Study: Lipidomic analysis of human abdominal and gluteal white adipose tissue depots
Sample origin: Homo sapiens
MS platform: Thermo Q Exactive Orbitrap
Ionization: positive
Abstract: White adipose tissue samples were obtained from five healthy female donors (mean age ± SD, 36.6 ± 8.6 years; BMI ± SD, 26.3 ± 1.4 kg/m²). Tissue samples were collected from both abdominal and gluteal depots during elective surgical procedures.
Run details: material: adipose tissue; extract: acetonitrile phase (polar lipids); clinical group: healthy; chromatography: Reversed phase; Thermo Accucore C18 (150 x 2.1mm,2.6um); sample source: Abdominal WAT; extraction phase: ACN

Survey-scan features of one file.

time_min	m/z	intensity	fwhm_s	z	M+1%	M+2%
18.39	672.5268	5.1e4	72	-	-	-
18.39	572.8487	5.0e4	21	-	-	-
18.39	362.2911	4.9e4	19	-	-	-
18.39	575.8487	4.8e4	40	-	-	-
18.39	870.7456	4.8e4	11	-	-	-
18.44	804.7100	7.6e4	27	-	-	-
18.44	567.8938	6.6e4	126	-	-	-
18.44	483.6480	5.4e4	43	-	-	-
18.44	356.2893	4.8e4	21	-	-	-
18.44	251.1644	4.6e4	29	-	-	-
18.48	476.3080	5.7e4	21	-	-	-
18.48	494.8316	4.7e4	37	-	-	-
18.53	878.7459	1.1e5	286	-	-	-
18.53	507.1393	9.4e4	863	-	-	-
18.53	906.7768	8.1e4	179	-	-	-
18.53	862.7517	7.4e4	326	-	-	-
18.53	852.7986	7.2e4	150	-	-	-
18.53	880.7617	7.0e4	154	-	-	-
18.53	881.7637	6.7e4	21	-	-	-
18.53	825.7752	6.1e4	53	-	-	-
18.53	365.2784	5.5e4	69	-	-	-
18.53	837.7377	5.1e4	24	-	-	-
18.53	400.8286	5.0e4	24	-	-	-
18.53	818.7830	4.5e4	19	-	-	-
18.57	901.7137	7.1e4	27	-	-	-
18.57	392.2655	4.9e4	16	-	-	-
18.61	839.6544	2.1e5	19	1	61	-
18.61	787.6246	1.2e5	16	-	-	-
18.61	328.2570	5.8e4	19	-	-	-
18.61	453.1671	5.8e4	90	-	-	-
18.61	271.1897	5.3e4	43	-	-	-
18.61	294.2412	4.9e4	29	-	-	-
18.66	670.5638	6.0e4	162	-	-	-
18.66	325.2378	4.6e4	32	-	-	-
18.70	865.6701	1.4e5	32	1	60	-
18.70	922.7737	1.0e5	40	1	76	-
18.70	927.7293	9.1e4	32	-	-	-
18.70	575.1266	4.8e4	24	-	-	-
18.75	740.6779	4.4e5	16	1	51	-
18.75	745.6334	3.3e5	19	1	50	-
18.75	813.6396	1.6e5	16	1	52	-
18.75	795.7251	6.4e4	13	-	-	-
18.75	541.4519	6.0e4	37	-	-	-
18.75	360.1512	5.8e4	27	-	-	-
18.75	415.1068	5.3e4	85	-	-	-
18.75	659.4840	4.9e4	21	-	-	-
18.75	699.7976	4.8e4	29	-	-	-
18.84	371.1021	6.8e4	235	-	-	-
18.84	855.8306	5.4e4	37	-	-	-
18.84	687.2034	5.0e4	37	-	-	-
18.88	255.9787	5.3e4	27	-	-	-
18.88	369.2644	4.6e4	59	-	-	-
18.92	917.7017	1.7e5	19	1	65	-
18.92	899.7845	5.9e4	13	-	-	-
18.92	365.2785	5.6e4	43	-	-	-
18.92	895.7609	4.5e4	13	-	-	-
18.97	899.7131	9.9e4	21	-	-	-
18.97	373.2960	5.1e4	27	-	-	-
18.97	356.2895	5.0e4	16	-	-	-
18.97	270.3162	4.8e4	45	-	-	-
19.01	759.6490	1.4e5	37	-	-	-
19.01	372.1671	5.4e4	45	-	-	-
19.01	588.5538	4.9e4	27	-	-	-
19.01	421.8897	4.6e4	21	-	-	-
19.10	891.6862	1.6e5	19	1	49	-
19.15	925.7281	1.6e5	19	1	67	-
19.15	920.7722	1.4e5	13	1	71	-
19.15	571.4295	6.3e4	40	-	-	-
19.15	267.1586	5.4e4	83	-	-	-
19.19	1143.3723	3.1e5	13	1	94	68
19.19	1142.3712	2.5e5	13	-	-	-
19.19	832.7408	1.4e5	43	1	50	-
19.23	504.3218	5.5e4	21	-	-	-
19.23	356.3896	4.6e4	35	-	-	-
19.28	837.6953	1.1e5	45	1	57	-
19.32	754.6934	1.8e5	37	1	47	-
19.32	807.7286	1.4e5	43	-	-	-
19.32	858.7573	1.0e5	21	1	53	-
19.32	863.7118	9.5e4	13	-	-	-
19.32	760.6524	6.5e4	11	-	-	-
19.37	785.6648	2.4e5	43	1	54	-
19.37	615.4870	6.4e4	72	-	-	-
19.37	426.8429	5.9e4	64	-	-	-
19.37	255.1962	5.6e4	35	-	-	-
19.41	780.7094	2.8e5	37	1	51	-
19.41	575.1272	5.2e4	24	-	-	-
19.46	806.7252	3.0e5	40	-	-	-
19.46	922.7880	2.5e5	24	1	52	-
19.46	811.6811	2.5e5	43	1	55	-
19.46	927.7437	2.1e5	21	1	76	-
19.46	943.7181	6.3e4	11	-	-	-
19.50	446.3488	5.4e4	29	-	-	-
19.55	475.3111	6.0e4	138	-	-	-
19.55	359.2057	5.2e4	45	-	-	-
19.55	488.9567	5.1e4	21	-	-	-
19.59	843.6732	8.6e4	24	-	-	-
19.59	828.7066	7.9e4	21	-	-	-
19.59	553.4612	6.9e4	265	-	-	-
19.59	575.8489	6.4e4	112	-	-	-
19.59	295.2124	5.4e4	21	-	-	-
